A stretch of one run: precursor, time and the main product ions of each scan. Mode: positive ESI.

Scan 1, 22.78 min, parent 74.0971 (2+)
strong (>30%): 74.097
weak (<5%): 57.070 69.365 78.266 85.830 89.535

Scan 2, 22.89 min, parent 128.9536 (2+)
strong (>30%): 128.954
medium (5-30%): 62.983 68.587 78.265
weak (<5%): 80.792 90.146

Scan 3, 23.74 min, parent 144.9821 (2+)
strong (>30%): 62.930 121.966
medium (5-30%): 144.982
weak (<5%): 60.487 82.472 100.532 154.589 157.076

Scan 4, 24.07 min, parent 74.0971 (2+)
strong (>30%): 74.097
weak (<5%): 57.045 57.070 88.603 93.553

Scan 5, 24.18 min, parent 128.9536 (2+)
strong (>30%): 128.954
medium (5-30%): 62.982
weak (<5%): 51.291 56.197 61.975 68.168 89.670 91.163 112.071 126.458

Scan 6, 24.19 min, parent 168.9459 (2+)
strong (>30%): 128.954
medium (5-30%): 62.983

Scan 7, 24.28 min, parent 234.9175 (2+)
strong (>30%): 128.954
medium (5-30%): 62.982
weak (<5%): 214.804

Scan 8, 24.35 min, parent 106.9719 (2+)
strong (>30%): 62.471 62.982 69.811 86.750 98.039 115.403

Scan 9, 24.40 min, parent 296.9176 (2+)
strong (>30%): 128.954 234.918
medium (5-30%): 213.889 213.914 252.929
weak (<5%): 52.183 62.983 91.081 177.191 254.139

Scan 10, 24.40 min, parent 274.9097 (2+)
strong (>30%): 128.954
medium (5-30%): 234.918 274.910
weak (<5%): 62.982 168.947 213.896

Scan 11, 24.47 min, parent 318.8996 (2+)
strong (>30%): 128.954 274.910
medium (5-30%): 62.982 213.122 213.149 234.919
weak (<5%): 53.873 124.182 157.074 274.877

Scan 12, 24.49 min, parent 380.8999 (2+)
strong (>30%): 128.954 274.911
medium (5-30%): 62.983 213.896 213.922 234.919 340.882 398.885
weak (<5%): 340.839 358.890

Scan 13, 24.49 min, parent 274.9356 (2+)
strong (>30%): 128.954
medium (5-30%): 234.918
weak (<5%): 62.982 168.946

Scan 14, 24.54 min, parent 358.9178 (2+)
strong (>30%): 128.954 212.591 234.918 340.883
medium (5-30%): 62.982 83.047 109.591 226.197 252.928 272.428

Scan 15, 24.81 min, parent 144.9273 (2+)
strong (>30%): 62.930 121.967 144.927
weak (<5%): 56.283 56.607 95.832 103.395 116.526 131.694 133.840

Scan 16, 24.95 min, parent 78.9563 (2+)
strong (>30%): 78.956
medium (5-30%): 59.311 62.017

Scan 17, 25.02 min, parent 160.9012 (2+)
strong (>30%): 160.901
weak (<5%): 51.257 59.532 69.301 73.095 78.269 83.146 118.380 145.031 176.067

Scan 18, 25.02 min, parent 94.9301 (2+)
strong (>30%): 94.930
medium (5-30%): 75.253 86.530
weak (<5%): 64.212 79.097 97.034

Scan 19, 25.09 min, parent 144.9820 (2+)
strong (>30%): 62.930 121.966
medium (5-30%): 62.659 144.982
weak (<5%): 55.598 66.116 100.529 129.918 131.151

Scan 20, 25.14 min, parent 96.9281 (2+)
strong (>30%): 96.928
medium (5-30%): 51.291 52.532 69.813 104.057

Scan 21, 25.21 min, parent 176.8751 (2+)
strong (>30%): 176.875

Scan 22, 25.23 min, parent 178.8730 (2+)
strong (>30%): 178.873
weak (<5%): 62.657 110.836 133.837 142.749 148.192 157.979

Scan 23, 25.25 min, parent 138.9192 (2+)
strong (>30%): 56.966 64.758 66.761 94.930 145.717

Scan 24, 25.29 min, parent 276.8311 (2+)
strong (>30%): 176.875
medium (5-30%): 213.869
weak (<5%): 213.843

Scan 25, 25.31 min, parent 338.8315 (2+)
strong (>30%): 176.875 214.881
medium (5-30%): 94.930 232.841
weak (<5%): 131.068 148.299 154.096 226.192 254.353 315.694

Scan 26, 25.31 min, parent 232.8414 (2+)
strong (>30%): 176.875
weak (<5%): 214.872

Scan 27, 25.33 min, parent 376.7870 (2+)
strong (>30%): 176.875 314.787
medium (5-30%): 213.199 213.226
weak (<5%): 88.358 121.433 187.678 230.614 279.257 353.444

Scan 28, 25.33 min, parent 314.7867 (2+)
strong (>30%): 176.875
weak (<5%): 213.188 213.214 314.786

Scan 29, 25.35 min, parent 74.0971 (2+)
strong (>30%): 74.097
weak (<5%): 51.260 54.796 57.071 58.317 59.575 60.665

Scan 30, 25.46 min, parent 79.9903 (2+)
strong (>30%): 51.608 58.376 78.238 88.786

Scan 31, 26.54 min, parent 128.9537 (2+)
strong (>30%): 128.954
medium (5-30%): 62.982 70.696 100.531 116.851 133.845 139.790 143.554
weak (<5%): 88.357

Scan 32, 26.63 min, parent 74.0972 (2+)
strong (>30%): 74.097
weak (<5%): 51.290 57.071 68.782

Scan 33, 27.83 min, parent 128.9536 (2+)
strong (>30%): 128.954
medium (5-30%): 53.731 62.544 62.982 109.189 111.264
weak (<5%): 62.986 64.157 65.603 92.485

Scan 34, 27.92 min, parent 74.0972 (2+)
strong (>30%): 74.097
weak (<5%): 50.136 52.643 57.034 57.071 88.389 92.933

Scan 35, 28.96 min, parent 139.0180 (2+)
strong (>30%): 56.966 62.658 68.303 74.576 94.881

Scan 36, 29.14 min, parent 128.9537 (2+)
strong (>30%): 128.954
medium (5-30%): 58.971 60.813 62.982 83.745 133.846

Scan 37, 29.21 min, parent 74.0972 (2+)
strong (>30%): 74.097
weak (<5%): 57.071 62.657 62.661

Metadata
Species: Mus musculus
Mass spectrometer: Thermo Q Exactive HF hybrid Orbitrap
Study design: Neonatal mice were made hyperglycemic with streptozotocin to model phase I retinopathy of prematurity, and retinas at postnatal day 10 were compared with vehicle-injected controls. The study asks how hyperglycemia changes retinal amino acid and metabolite profiles.
Material: Retina
Strain: C57BL/6J
Extract: 80% methanol
Method: HILIC; SeQuant ZIC-pHILIC (150 x 2.1mm, 5um)
Treatment: streptozotocin 50 mg/kg/day i.p. P1-P9
Time: postnatal day 10
Health: hyperglycemia-associated retinopathy (phase I ROP model)
Study: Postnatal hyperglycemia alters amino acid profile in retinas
